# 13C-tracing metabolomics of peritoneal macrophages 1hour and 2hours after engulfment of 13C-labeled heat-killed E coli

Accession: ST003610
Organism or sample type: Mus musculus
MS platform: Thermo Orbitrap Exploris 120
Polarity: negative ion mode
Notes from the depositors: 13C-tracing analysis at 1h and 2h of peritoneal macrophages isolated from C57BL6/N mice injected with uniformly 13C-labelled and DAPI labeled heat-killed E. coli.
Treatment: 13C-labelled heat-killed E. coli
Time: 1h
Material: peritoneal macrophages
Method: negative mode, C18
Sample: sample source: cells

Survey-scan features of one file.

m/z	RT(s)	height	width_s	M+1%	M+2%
388.959	39	1.0e5	3	-	-
166.996	39	9.6e4	4	-	-
255.096	39	8.2e5	1	-	-
129.019	39	6.6e5	2	-	-
135.031	39	6.3e5	1	-	-
244.130	39	5.9e5	1	-	-
244.167	39	5.4e5	1	-	-
206.002	39	4.9e5	1	-	-
226.996	39	4.8e5	1	-	-
262.070	39	4.5e5	1	-	-
103.040	39	4.4e5	3	-	-
269.112	39	4.1e5	2	-	-
380.037	39	4.0e5	1	-	-
312.050	39	3.9e5	1	-	-
248.054	39	3.8e5	1	-	-
394.053	39	3.6e5	1	-	-
241.081	39	3.2e5	2	-	-
111.009	39	3.1e5	2	-	-
298.034	39	3.1e5	1	-	-
191.020	39	3.0e5	1	-	-
205.035	39	2.8e5	2	-	-
326.170	39	2.5e5	1	-	-
219.015	39	2.5e5	1	-	-
381.126	39	2.4e5	2	-	-
219.081	39	2.4e5	1	-	-
326.133	39	2.4e5	1	-	-
462.041	39	2.4e5	2	-	-
85.029	39	2.3e5	1	-	-
337.099	39	2.2e5	1	-	-
476.056	39	1.9e5	1	-	-
203.092	39	1.8e5	1	-	-
367.110	39	1.7e5	2	-	-
207.999	39	1.6e5	2	-	-
351.115	39	1.5e5	2	-	-
366.022	39	1.5e5	3	-	-
337.015	39	1.4e5	2	-	-
255.012	39	1.4e5	3	-	-
449.113	39	1.2e5	1	-	-
323.000	39	1.2e5	1	-	-
312.118	39	1.1e5	1	-	-
284.019	39	9.5e4	4	-	-
129.056	39	8.5e4	3	-	-
73.029	39	8.1e4	3	-	-
201.124	40	6.9e5	1	-	-
258.182	40	4.5e5	1	-	-
313.138	40	1.3e5	1	-	-
131.083	40	1.0e5	7	-	-
340.185	40	1.5e5	1	-	-
199.070	40	1.0e5	5	-	-
121.030	40	9.0e4	12	-	-
130.944	40	5.3e5	5	-	-
188.046	40	2.2e5	1	-	-
498.056	40	1.3e5	4	-	-
286.189	40	1.2e5	2	-	-
345.983	40	1.2e5	6	-	-
306.956	40	8.3e4	3	-	-
362.081	40	5.4e5	3	-	-
376.097	40	5.3e5	2	-	-
280.078	40	5.2e5	4	-	-
100.934	40	5.0e5	3	-	-
294.094	40	5.0e5	2	-	-
458.100	40	4.0e5	1	-	-
444.084	40	3.8e5	3	-	-
134.047	40	3.3e5	4	-	-
526.087	40	2.4e5	3	-	-
608.090	40	1.6e5	2	-	-
238.994	40	1.6e5	6	-	-
540.103	40	1.5e5	2	-	-
471.991	40	1.4e5	6	-	-
580.059	40	1.3e5	3	-	-
536.934	40	1.2e5	5	-	-
577.009	40	1.1e5	4	-	-
650.968	40	1.1e5	2	-	-
851.013	40	1.1e5	2	-	-
690.093	40	1.0e5	2	-	-
117.929	40	1.0e5	2	-	-
797.042	40	9.9e4	2	-	-
568.010	40	9.8e4	2	-	-
582.980	40	9.8e4	2	-	-
539.979	40	9.6e4	2	-	-
305.012	40	8.9e4	2	-	-
332.004	40	8.1e4	4	-	-
374.969	41	6.1e5	4	-	-
590.989	41	5.4e5	3	16	-
141.020	41	4.2e5	6	-	-
672.992	41	4.1e5	2	-	-
213.086	41	3.6e5	7	-	-
524.005	41	3.6e5	2	-	-
702.981	41	3.0e5	2	-	-
574.994	41	2.4e5	4	-	-
181.072	41	1.9e5	4	-	-
656.997	41	1.8e5	2	-	-
553.994	41	1.8e5	2	-	-
799.000	41	1.8e5	1	-	-
658.956	41	1.7e5	3	-	-
658.975	41	1.6e5	2	-	-
688.010	41	1.6e5	2	-	-
418.974	41	1.4e5	2	-	-
161.022	41	1.4e5	61	-	-
754.994	41	1.4e5	6	-	-
594.075	41	1.3e5	4	-	-
471.034	41	1.3e5	2	-	-
622.106	41	1.2e5	2	-	-
562.993	41	1.1e5	3	-	-
500.977	41	1.1e5	2	-	-
423.989	41	1.1e5	1	-	-
674.950	41	1.1e5	3	-	-
672.971	41	1.1e5	2	-	-
539.021	41	1.1e5	2	-	-
644.960	41	1.0e5	2	-	-
472.946	41	9.1e4	2	-	-
390.982	41	8.2e4	3	-	-
462.938	41	7.9e4	3	-	-
664.983	41	7.8e4	2	-	-
290.997	41	7.6e4	2	-	-
769.011	41	2.8e5	2	-	-
330.964	41	2.7e5	7	-	-
428.977	41	2.2e5	4	-	-
442.956	41	2.0e5	4	-	-
141.022	41	1.9e5	2	-	-
784.984	41	1.9e5	2	-	-
738.999	41	1.5e5	2	-	-
806.987	41	1.5e5	2	-	-
635.997	41	1.5e5	2	-	-
486.962	41	1.4e5	2	-	-
592.947	41	1.2e5	2	-	-
770.969	41	1.2e5	2	-	-
778.956	41	1.1e5	3	-	-
460.058	41	1.1e5	2	-	-
554.949	41	1.0e5	1	-	-
520.007	41	9.2e4	2	-	-
553.037	41	9.1e4	2	-	-
308.980	41	7.6e4	1	-	-
181.009	41	7.6e5	3	-	-
263.013	41	6.6e5	5	12	-
427.019	41	4.9e5	4	-	-
142.975	41	4.9e5	8	-	-
560.978	41	4.6e5	3	-	-
494.970	41	3.2e5	4	-	-
642.981	41	2.9e5	3	-	-
292.966	41	2.9e5	6	-	-
509.022	41	2.9e5	4	-	-
524.960	41	2.9e5	3	-	-
724.984	41	2.3e5	3	-	-
576.973	41	2.3e5	3	-	-
606.963	41	2.2e5	3	-	-
360.953	41	2.1e5	4	-	-
239.078	41	1.5e5	3	-	-
754.974	41	9.1e4	1	-	-
616.944	41	9.0e4	2	-	-
495.006	41	3.8e5	4	-	-
546.962	41	3.0e5	4	-	-
412.967	41	2.8e5	4	-	-
710.969	41	2.2e5	3	-	-
792.971	41	1.7e5	3	-	-
644.939	41	1.7e5	4	-	-
568.965	41	1.4e5	5	-	-
726.942	41	1.1e5	3	-	-
225.024	41	9.0e4	3	-	-
141.023	41	8.0e4	2	-	-
413.003	42	5.7e5	4	-	-
141.021	42	3.6e5	4	-	-
410.987	42	3.5e5	4	-	-
492.991	42	3.1e5	4	-	-
360.990	42	1.9e5	4	-	-
442.993	42	1.6e5	4	-	-
808.945	42	1.3e5	2	-	-
696.953	42	1.2e5	4	-	-
158.989	42	9.1e4	4	-	-
524.996	42	7.8e4	4	-	-
398.988	42	3.4e5	5	-	-
480.991	42	2.2e5	4	-	-
576.952	42	1.9e5	4	-	-
510.944	42	1.1e5	5	-	-
712.927	42	9.5e4	2	-	-
248.997	42	5.0e5	5	-	-
396.972	42	3.5e5	4	15	-
628.965	42	2.7e5	4	-	-
494.949	42	1.8e5	4	-	-
496.964	42	1.3e5	4	-	-
414.961	42	1.1e5	4	-	-
412.946	42	1.0e5	4	-	-
131.944	42	7.9e4	4	-	-
316.984	43	4.2e5	5	-	-
478.975	43	3.8e5	4	-	-
464.959	43	2.5e5	4	-	-
532.947	43	1.9e5	4	-	-
328.984	43	1.9e5	4	-	-
614.950	43	1.7e5	4	-	-
562.936	43	1.6e5	4	-	-
600.935	43	9.0e4	3	-	-
246.981	43	2.5e5	4	-	-
346.974	43	2.2e5	5	-	-
314.969	43	2.2e5	4	-	-
302.969	43	2.0e5	4	-	-
142.998	43	2.0e5	2	-	-
450.944	43	1.6e5	4	-	-
586.955	43	1.1e5	4	-	-
548.921	43	1.0e5	4	-	-
158.939	43	9.9e4	4	-	-
630.924	43	8.8e4	3	-	-
278.987	43	8.2e4	3	-	-
234.981	43	2.1e5	5	-	-
384.972	43	1.5e5	4	-	-
466.975	43	1.2e5	4	-	-
518.931	43	1.1e5	2	-	-
480.933	43	1.1e5	4	-	-
354.961	43	7.8e4	3	-	-
181.009	43	7.2e5	3	6	-
84.991	43	5.6e5	5	-	-
166.994	43	4.8e5	6	-	-
80.917	43	4.3e5	6	-	-
382.956	43	2.8e5	4	-	-
368.940	43	1.7e5	3	-	-
152.978	43	1.6e5	5	-	-
128.960	43	1.2e5	8	-	-
97.041	43	7.9e4	6	-	-
436.928	43	7.7e4	2	-	-
99.009	44	3.4e5	1	-	-
219.015	44	3.2e5	2	-	-
398.930	44	9.7e4	2	-	-
238.067	44	8.5e4	4	-	-
330.943	44	8.4e4	3	-	-
466.917	44	7.6e4	4	-	-
142.999	44	3.3e5	2	-	-
243.062	44	3.3e5	3	13	-
232.966	44	3.1e5	3	-	-
248.939	44	1.1e5	3	-	-
289.068	44	8.9e4	2	-	-
135.031	44	2.3e5	3	-	-
218.950	44	1.9e5	3	-	-
300.953	44	1.7e5	3	-	-
170.080	44	1.2e5	5	-	-
272.958	44	9.5e4	3	-	-
340.945	44	7.6e4	3	-	-
208.986	45	2.3e5	2	-	-
160.936	45	1.7e5	1	-	-
190.955	45	9.9e4	2	-	-
210.983	45	9.9e4	2	-	-
226.996	45	5.5e5	2	8	31
290.945	45	2.5e5	2	-	-
117.929	45	1.9e5	3	-	-
241.012	45	1.1e5	3	-	-
204.971	45	1.0e5	5	-	-
279.039	45	8.9e4	3	-	-
194.906	45	5.7e5	1	-	-
338.989	45	9.7e4	11	-	-
237.088	45	9.1e4	5	-	-
187.010	46	2.6e5	27	14	-
143.916	46	1.1e5	3	-	-
201.026	46	3.0e5	14	8	-
195.906	46	1.1e5	35	-	-
135.031	46	8.3e4	4	-	-
194.906	47	6.9e5	2	-	-
258.182	47	2.3e5	9	15	-
160.893	47	1.1e5	6	-	-
117.929	48	2.0e5	1	-	-
89.024	48	1.3e5	6	-	-
151.026	48	3.8e5	4	-	-
172.994	48	8.7e4	9	-	-
134.895	48	8.0e5	2	-	-
126.965	49	4.6e5	10	-	-
120.032	49	2.8e5	2	7	-
201.124	49	2.1e5	8	14	-
98.025	50	8.0e4	4	-	-
194.906	50	7.0e5	1	-	-
80.917	50	3.8e5	5	-	-
135.895	50	9.8e4	42	-	-
78.959	51	1.1e5	2	-	-
187.109	51	3.7e5	5	-	-
136.892	52	2.8e5	14	-	-
78.919	52	3.6e5	1	-	-
75.009	52	1.2e5	31	-	-
120.032	53	2.7e5	3	-	-
162.893	53	1.9e5	13	-	-
160.893	53	1.3e5	7	-	-
114.934	53	1.0e5	12	-	-
117.929	53	2.1e5	9	-	-
194.906	55	5.7e5	2	-	-
80.917	55	3.7e5	2	-	-
120.032	55	2.8e5	3	-	-
267.074	55	4.5e5	15	11	-
143.916	56	1.3e5	10	-	-
159.894	56	1.2e5	16	-	-
127.001	56	5.6e5	2	-	-
194.906	56	5.5e5	5	-	-
96.970	56	4.8e5	18	-	-
112.986	56	4.5e5	32	-	-
187.109	57	3.8e5	3	8	-
78.919	57	3.5e5	5	-	-
80.917	58	3.8e5	3	-	-
120.032	58	2.7e5	3	-	-
162.893	58	1.8e5	1	-	-
286.189	58	1.3e5	9	14	-
103.040	58	2.9e5	32	-	-
164.072	58	2.8e5	1	-	-
68.014	58	1.2e5	14	-	-
117.929	58	2.1e5	3	-	-
160.893	59	1.2e5	2	-	-
235.974	59	3.1e5	17	-	-
162.893	59	1.7e5	1	-	-
177.968	59	1.6e5	21	-	-
278.115	60	8.8e4	6	15	-
83.025	60	2.8e5	16	-	-
251.104	60	4.1e5	7	13	-
120.032	60	2.6e5	2	-	-
162.893	61	1.8e5	2	-	-
160.893	61	1.3e5	3	-	-
292.130	61	9.7e4	7	-	-
120.032	61	2.7e5	3	-	-
247.112	61	8.0e4	7	11	-
78.919	61	3.5e5	1	-	-
235.974	61	3.2e5	2	-	-
143.916	61	1.7e5	2	-	-
194.906	62	5.2e5	1	-	-
78.919	62	3.6e5	1	-	-
159.894	63	1.2e5	4	-	-
78.919	64	3.7e5	4	-	-
162.893	64	1.8e5	3	-	-
89.024	64	1.0e5	2	-	-
235.974	64	3.0e5	2	-	-
83.025	64	2.8e5	9	-	-
159.894	65	1.1e5	2	-	-
143.916	65	1.6e5	2	-	-
160.893	65	1.3e5	2	-	-
235.974	66	3.3e5	2	-	-
117.929	66	2.1e5	4	-	-
136.892	66	2.6e5	41	-	-
120.032	66	2.9e5	4	-	-
194.906	67	5.3e5	7	-	-
177.968	67	1.6e5	2	-	-
98.025	67	9.1e4	17	-	-
78.919	68	3.4e5	1	-	-
160.893	68	1.3e5	1	-	-
161.894	68	7.9e4	21	-	-
160.893	68	1.3e5	6	-	-
89.024	68	1.1e5	5	-	-
98.025	68	9.5e4	8	-	-
147.045	68	8.8e4	9	9	-
127.001	69	4.3e5	3	-	-
120.032	69	2.8e5	6	-	-
132.923	69	1.0e5	38	-	-
202.987	69	1.0e5	28	-	-
265.119	69	9.2e4	13	-	-
80.917	70	3.8e5	11	-	-
78.919	70	3.5e5	2	-	-
143.916	70	1.7e5	2	-	-
159.894	70	1.2e5	3	-	-
162.893	70	1.9e5	6	-	-
89.024	71	1.1e5	2	-	-
156.895	71	1.1e5	32	-	-
194.906	71	4.8e5	2	-	-
78.919	71	3.6e5	2	-	-
164.896	71	8.2e4	47	-	-
235.974	72	3.7e5	7	-	-
159.894	72	1.2e5	3	-	-
202.987	73	1.1e5	2	-	-
194.906	73	4.7e5	2	-	-
78.919	74	3.6e5	2	-	-
177.968	74	1.7e5	4	-	-
159.894	74	1.1e5	1	-	-
194.906	75	4.6e5	2	-	-
127.001	75	4.3e5	3	-	-
162.893	75	1.9e5	6	-	-
235.974	75	3.7e5	2	-	-
117.929	75	2.3e5	11	-	-
177.968	75	1.8e5	2	-	-
143.916	75	1.4e5	1	-	-
235.109	75	1.2e5	13	-	-
94.981	75	9.1e4	55	-	-
160.038	75	8.1e4	11	-	-
96.970	76	2.7e5	13	-	-
84.991	76	7.8e4	16	-	-
68.014	76	1.5e5	6	-	-
292.167	76	1.4e5	15	-	-
78.919	77	3.7e5	4	-	-
120.032	77	2.7e5	5	-	-
143.916	77	1.5e5	2	-	-
194.906	77	4.2e5	4	-	-
162.893	78	1.7e5	3	-	-
177.968	78	1.7e5	2	-	-
160.893	78	1.2e5	9	-	-
89.024	78	1.1e5	3	-	-
235.974	79	3.7e5	8	-	-
68.014	79	1.3e5	1	-	-
89.024	79	1.0e5	1	-	-
159.894	80	1.2e5	7	-	-
98.025	80	9.4e4	18	-	-
89.024	80	9.3e4	1	-	-
127.001	80	4.0e5	7	-	-
120.032	81	2.7e5	1	-	-
143.916	81	1.6e5	2	-	-
194.906	81	4.1e5	2	-	-
177.968	81	1.7e5	4	-	-
89.024	81	1.0e5	4	-	-
159.894	82	1.0e5	1	-	-
78.919	82	3.6e5	4	-	-
117.929	82	2.2e5	2	-	-
93.021	83	1.1e5	11	-	-
68.014	83	1.1e5	2	-	-
